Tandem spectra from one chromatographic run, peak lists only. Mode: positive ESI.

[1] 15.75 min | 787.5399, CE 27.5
86.097[5] 184.074[100] 787.539[12]

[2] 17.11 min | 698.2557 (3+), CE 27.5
149.045[11] 167.056[24] 209.103[13] 221.085[19] 225.043[52] 227.022[7] 239.095[100] 281.142[19] 285.101[10] 295.104[34] 299.062[43] 313.114[16] 341.110[6] 369.122[19] 425.328[12] 425.362[13] 439.379[14] 537.490[13]

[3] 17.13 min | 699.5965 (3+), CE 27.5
147.048[28] 167.056[30] 177.022[16] 209.103[18] 216.923[41] 221.085[15] 225.044[52] 226.044[17] 226.952[21] 239.095[100] 240.095[34] 295.104[20] 296.104[16] 299.062[38] 300.065[27] 357.283[24] 370.124[15] 429.304[100]

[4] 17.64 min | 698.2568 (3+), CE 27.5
149.045[11] 167.056[22] 209.103[13] 221.085[18] 225.043[54] 227.023[5] 239.096[100] 281.143[14] 285.101[11] 295.104[26] 299.062[42] 313.114[11] 341.109[6] 355.070[5] 369.122[18] 383.316[7] 425.327[10] 679.681[8]

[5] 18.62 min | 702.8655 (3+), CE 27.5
158.965[13] 226.952[100] 294.939[5] 362.927[17]

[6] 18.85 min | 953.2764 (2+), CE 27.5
167.056[11] 223.064[21] 225.043[26] 239.096[10] 285.010[46] 299.062[71] 300.062[17] 341.109[14] 345.068[18] 355.070[100] 356.071[26] 357.068[10] 359.029[63] 360.029[17] 373.080[10] 415.128[31] 419.087[21] 429.090[13]

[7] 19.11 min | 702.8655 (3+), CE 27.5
158.964[15] 226.952[100] 294.940[4] 362.927[17]

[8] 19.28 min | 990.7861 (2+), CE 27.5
167.056[16] 223.064[21] 225.043[27] 285.010[51] 299.062[81] 300.063[23] 341.109[14] 345.068[22] 355.071[100] 356.071[37] 357.068[16] 359.029[74] 360.029[24] 361.026[13] 415.128[30] 416.129[12] 419.087[22] 429.090[15]

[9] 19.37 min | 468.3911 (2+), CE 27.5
65.944[33] 71.086[12] 80.949[11] 85.102[10] 89.060[100] 90.977[6] 96.962[8] 96.966[6] 107.071[5] 120.988[7] 128.954[20] 133.086[94] 149.118[15] 177.113[30] 195.123[5] 216.923[13] 239.149[7] 283.175[33]

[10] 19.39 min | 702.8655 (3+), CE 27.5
158.964[14] 226.952[100] 294.940[6] 362.927[13]

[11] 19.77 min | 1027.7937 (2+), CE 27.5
167.056[16] 223.064[19] 225.043[28] 285.010[55] 286.010[11] 299.062[76] 300.063[18] 341.109[14] 345.068[22] 355.071[100] 356.071[32] 357.068[16] 359.029[72] 360.029[24] 361.026[13] 415.128[29] 419.087[20] 429.090[15]

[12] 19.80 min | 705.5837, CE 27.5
96.962[1] 96.965[1] 453.303[1] 570.258[1] 705.584[100]

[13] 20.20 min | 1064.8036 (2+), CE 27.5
167.056[14] 223.064[16] 225.043[25] 285.010[54] 286.010[12] 299.062[76] 300.062[18] 341.109[13] 345.068[24] 355.071[100] 356.071[33] 357.067[17] 359.029[76] 360.029[21] 361.026[12] 415.128[29] 419.087[25] 429.090[16]

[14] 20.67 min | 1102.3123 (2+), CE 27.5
167.056[17] 223.064[19] 225.043[30] 285.010[61] 286.010[16] 299.062[77] 300.062[19] 341.109[13] 345.067[24] 355.070[100] 356.071[39] 357.067[25] 359.029[79] 360.029[30] 361.026[20] 415.128[28] 419.087[23] 429.090[13]

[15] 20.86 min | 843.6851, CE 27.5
80.948[35] 90.977[100] 96.962[43] 96.965[92] 125.059[31] 184.073[77] 204.045[34] 259.165[32] 263.783[39] 308.133[32] 320.172[36] 344.944[33] 409.113[31] 498.545[43] 527.779[40] 565.301[35] 579.071[38] 691.161[36]

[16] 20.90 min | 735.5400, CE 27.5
56.930[1] 90.977[2] 96.965[5] 105.867[1] 123.941[1] 140.941[1] 141.972[1] 158.964[1] 181.004[1] 184.074[5] 226.952[3] 250.019[1] 274.220[1] 302.840[1] 360.359[1] 735.540[100]

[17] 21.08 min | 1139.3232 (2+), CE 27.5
167.056[14] 223.064[14] 225.043[29] 239.095[12] 285.010[54] 286.010[13] 299.062[72] 300.063[20] 345.068[20] 355.071[100] 356.071[39] 357.068[23] 359.029[78] 360.029[26] 361.026[14] 415.128[26] 419.087[24] 429.090[15]

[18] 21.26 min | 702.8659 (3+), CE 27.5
158.964[13] 226.952[100] 294.939[6] 362.927[15]

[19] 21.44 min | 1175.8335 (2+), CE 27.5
167.056[15] 223.064[14] 225.043[24] 239.095[12] 285.010[53] 286.010[12] 299.062[73] 300.062[16] 341.109[13] 345.068[22] 355.070[100] 356.071[30] 357.068[13] 359.029[80] 360.030[23] 415.128[29] 419.087[27] 429.090[15]

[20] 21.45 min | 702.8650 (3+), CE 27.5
158.964[13] 226.952[100] 294.939[6] 362.927[16]

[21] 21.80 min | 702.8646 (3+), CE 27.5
158.964[14] 226.952[100] 294.939[4] 362.927[16]

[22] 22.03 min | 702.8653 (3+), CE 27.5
158.964[14] 226.952[100] 294.940[5] 362.927[12]

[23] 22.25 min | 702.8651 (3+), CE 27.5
158.964[14] 226.952[100] 294.940[5] 362.927[16] 430.915[4]

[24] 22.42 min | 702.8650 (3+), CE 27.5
158.964[13] 226.952[100] 294.939[5] 362.927[13]

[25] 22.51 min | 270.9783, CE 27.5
95.086[5] 135.003[100]

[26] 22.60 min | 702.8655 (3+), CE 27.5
158.964[15] 226.952[100] 294.939[5] 362.927[16]

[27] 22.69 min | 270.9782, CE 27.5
96.963[6] 135.003[100]

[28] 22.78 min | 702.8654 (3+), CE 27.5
158.964[14] 226.952[100] 294.940[6] 362.927[14]

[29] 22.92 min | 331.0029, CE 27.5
80.949[5] 96.963[4] 98.985[100] 159.042[30] 176.990[10]

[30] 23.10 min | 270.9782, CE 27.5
135.003[100]

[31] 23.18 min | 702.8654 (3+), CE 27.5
158.964[15] 226.952[100] 294.939[5] 362.927[13]

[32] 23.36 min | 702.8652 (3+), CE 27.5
158.964[13] 226.952[100] 294.940[4] 362.927[14]

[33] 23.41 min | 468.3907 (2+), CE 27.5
66.368[7] 66.370[20] 71.086[12] 80.949[21] 85.102[8] 89.060[100] 90.977[11] 96.963[12] 107.071[12] 128.954[20] 133.086[98] 149.118[15] 158.964[8] 177.112[28] 206.894[6] 216.923[17] 239.149[7] 283.176[44]

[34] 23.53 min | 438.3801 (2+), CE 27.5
66.370[15] 80.949[23] 89.060[74] 90.977[23] 96.964[8] 98.920[7] 107.071[8] 107.967[14] 133.086[100] 149.118[16] 151.097[12] 158.964[13] 177.113[13] 195.123[6] 216.923[22] 226.952[6] 227.201[6] 239.149[79]

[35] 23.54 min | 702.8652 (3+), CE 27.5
158.964[15] 226.952[100] 294.940[5] 362.927[19]

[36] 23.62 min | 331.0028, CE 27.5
65.891[15] 80.949[6] 96.964[6] 98.985[100] 159.042[30] 174.992[4] 176.990[11]

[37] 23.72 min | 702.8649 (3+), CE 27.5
158.964[14] 226.952[100] 294.939[5] 362.927[16]

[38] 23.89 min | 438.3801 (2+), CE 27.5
66.371[14] 71.086[6] 80.949[26] 89.060[75] 90.977[18] 96.964[8] 107.071[5] 107.967[15] 133.086[100] 149.118[13] 151.097[12] 158.964[10] 175.954[6] 177.113[13] 195.123[6] 216.923[16] 239.149[69] 371.163[6]

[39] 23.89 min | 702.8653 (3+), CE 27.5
158.964[14] 226.952[100] 294.940[6] 362.927[15]

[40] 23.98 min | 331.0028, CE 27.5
80.949[6] 96.964[10] 98.985[100] 159.042[34] 174.993[5] 176.990[8]

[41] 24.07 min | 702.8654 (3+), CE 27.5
158.964[12] 226.952[100] 294.939[6] 362.927[15]

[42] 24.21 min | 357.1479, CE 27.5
57.071[2] 62.983[3] 63.023[2] 80.949[3] 83.086[2] 88.979[2] 90.977[4] 91.058[3] 95.086[2] 96.962[3] 96.965[4] 220.935[3] 231.061[2] 240.894[2] 259.773[2] 357.148[100]

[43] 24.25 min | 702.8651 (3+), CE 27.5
158.964[12] 226.952[100] 294.940[4] 362.927[14]

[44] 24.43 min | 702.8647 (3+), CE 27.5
158.964[14] 226.952[100] 294.940[5] 362.927[16]

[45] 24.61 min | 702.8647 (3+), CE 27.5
158.964[13] 226.952[100] 294.939[4] 362.927[13]

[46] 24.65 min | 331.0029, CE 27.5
80.949[6] 96.963[5] 98.985[100] 159.042[30] 176.990[9]

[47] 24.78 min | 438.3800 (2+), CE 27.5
66.370[12] 80.949[33] 89.060[88] 90.977[26] 96.963[7] 98.919[6] 107.071[9] 107.967[20] 133.086[100] 149.117[15] 151.097[10] 158.965[15] 177.113[22] 195.123[9] 216.923[26] 227.202[7] 239.149[80] 243.942[7]

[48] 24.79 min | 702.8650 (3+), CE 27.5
158.964[14] 226.952[100] 362.927[17]

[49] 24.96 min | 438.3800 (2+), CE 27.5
80.949[32] 85.102[6] 89.060[94] 90.977[30] 96.963[20] 98.920[6] 107.071[6] 107.967[14] 133.086[100] 149.117[15] 151.097[11] 158.964[19] 175.955[7] 177.112[24] 195.123[12] 216.923[26] 226.952[7] 239.149[87]

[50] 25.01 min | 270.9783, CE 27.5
135.003[100]

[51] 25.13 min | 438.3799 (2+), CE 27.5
65.687[10] 65.689[18] 80.949[29] 89.060[83] 90.977[25] 96.965[8] 98.920[7] 107.071[6] 107.967[23] 133.086[100] 149.118[13] 151.097[11] 158.964[17] 177.113[17] 195.123[10] 216.923[21] 226.952[7] 239.149[78]

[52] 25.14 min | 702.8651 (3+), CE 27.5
158.964[12] 226.952[100] 294.939[5] 362.927[14]

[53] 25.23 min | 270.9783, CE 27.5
95.086[5] 135.003[100]

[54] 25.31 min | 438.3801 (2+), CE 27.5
66.370[15] 80.949[29] 89.060[77] 90.977[17] 96.964[8] 106.951[6] 107.071[7] 107.967[19] 133.086[100] 149.117[11] 151.097[9] 158.964[14] 177.113[18] 195.123[7] 216.923[24] 226.952[9] 227.201[6] 239.149[73]

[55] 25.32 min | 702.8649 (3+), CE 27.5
158.964[15] 226.952[100] 294.939[5] 362.927[15]

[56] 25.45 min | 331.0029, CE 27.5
80.949[5] 96.964[4] 98.985[100] 159.042[25] 174.993[6] 176.990[10]

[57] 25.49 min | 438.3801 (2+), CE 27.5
65.687[23] 65.689[14] 80.949[30] 89.060[86] 90.977[22] 96.963[14] 107.071[8] 107.967[20] 133.086[100] 149.117[15] 151.097[12] 158.964[19] 175.955[5] 177.113[22] 195.123[11] 216.923[25] 226.952[6] 239.149[71]

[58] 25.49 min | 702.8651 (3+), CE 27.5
158.964[14] 226.952[100] 294.940[4] 362.927[14]

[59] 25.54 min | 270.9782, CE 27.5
135.003[100]

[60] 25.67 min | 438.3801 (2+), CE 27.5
66.370[14] 71.086[9] 80.949[28] 89.060[78] 90.977[21] 96.964[7] 98.920[7] 107.071[7] 107.967[17] 133.086[100] 149.117[14] 151.097[11] 158.964[18] 177.113[19] 195.123[11] 216.923[18] 226.952[7] 239.149[88]

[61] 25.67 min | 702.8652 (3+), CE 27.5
158.964[13] 226.952[100] 294.940[6] 362.927[14]

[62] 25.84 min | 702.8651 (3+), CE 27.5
158.964[13] 226.952[100] 294.940[6] 362.927[14]

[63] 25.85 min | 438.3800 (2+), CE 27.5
66.187[9] 66.189[7] 71.086[6] 80.949[27] 89.060[71] 90.977[20] 96.963[7] 107.071[8] 107.967[21] 133.086[100] 149.118[14] 151.097[8] 158.965[16] 177.113[16] 195.123[8] 216.923[20] 226.952[8] 239.149[62]

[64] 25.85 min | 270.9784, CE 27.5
135.003[100]

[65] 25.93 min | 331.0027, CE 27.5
80.949[6] 98.985[100] 159.042[29] 174.993[6] 176.990[9]

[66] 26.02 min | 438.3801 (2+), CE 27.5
65.756[30] 71.086[7] 80.949[24] 89.060[85] 90.977[19] 96.964[12] 98.919[6] 107.967[20] 133.086[100] 149.118[15] 151.097[8] 158.964[15] 175.954[6] 177.112[16] 195.123[9] 216.923[19] 226.952[7] 239.149[83]

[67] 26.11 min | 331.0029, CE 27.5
80.949[6] 96.964[5] 98.985[100] 159.042[31] 176.989[8]

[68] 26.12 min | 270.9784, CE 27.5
96.964[5] 135.003[100]

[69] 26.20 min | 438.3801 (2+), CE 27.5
66.370[16] 80.949[33] 89.060[96] 90.977[26] 96.964[9] 98.920[8] 107.071[9] 107.967[16] 133.086[100] 149.118[14] 151.097[12] 158.964[16] 175.955[6] 177.113[18] 195.123[7] 216.923[30] 226.952[7] 239.149[77]

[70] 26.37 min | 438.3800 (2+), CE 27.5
66.369[12] 71.086[5] 80.949[30] 89.060[76] 90.977[17] 96.964[7] 98.919[6] 107.071[6] 107.967[17] 133.086[100] 149.117[12] 151.097[9] 158.965[14] 177.112[17] 195.124[9] 216.923[20] 239.150[66] 371.163[5]

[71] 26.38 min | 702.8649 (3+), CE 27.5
158.964[14] 177.113[4] 226.952[100] 294.939[4] 362.927[16]

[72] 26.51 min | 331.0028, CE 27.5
80.949[5] 98.985[100] 159.042[32] 174.993[5] 176.990[10]

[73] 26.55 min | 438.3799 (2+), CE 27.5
66.369[16] 71.086[6] 80.949[32] 89.060[73] 90.977[24] 96.962[7] 107.071[9] 107.967[18] 133.086[100] 149.117[17] 151.097[12] 158.964[19] 177.113[19] 216.923[25] 226.952[8] 227.201[6] 239.149[78] 243.942[6]

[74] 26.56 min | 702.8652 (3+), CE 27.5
158.964[13] 226.952[100] 294.939[5] 362.927[13]

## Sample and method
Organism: Homo sapiens
MS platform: Thermo Q Exactive Orbitrap
Run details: material: adipose tissue; extract: acetonitrile phase (polar lipids); clinical group: healthy; chromatography: Reversed phase; Thermo Accucore C18 (150 x 2.1mm,2.6um); extraction phase: ACN; sample source: Gluteal WAT
Study: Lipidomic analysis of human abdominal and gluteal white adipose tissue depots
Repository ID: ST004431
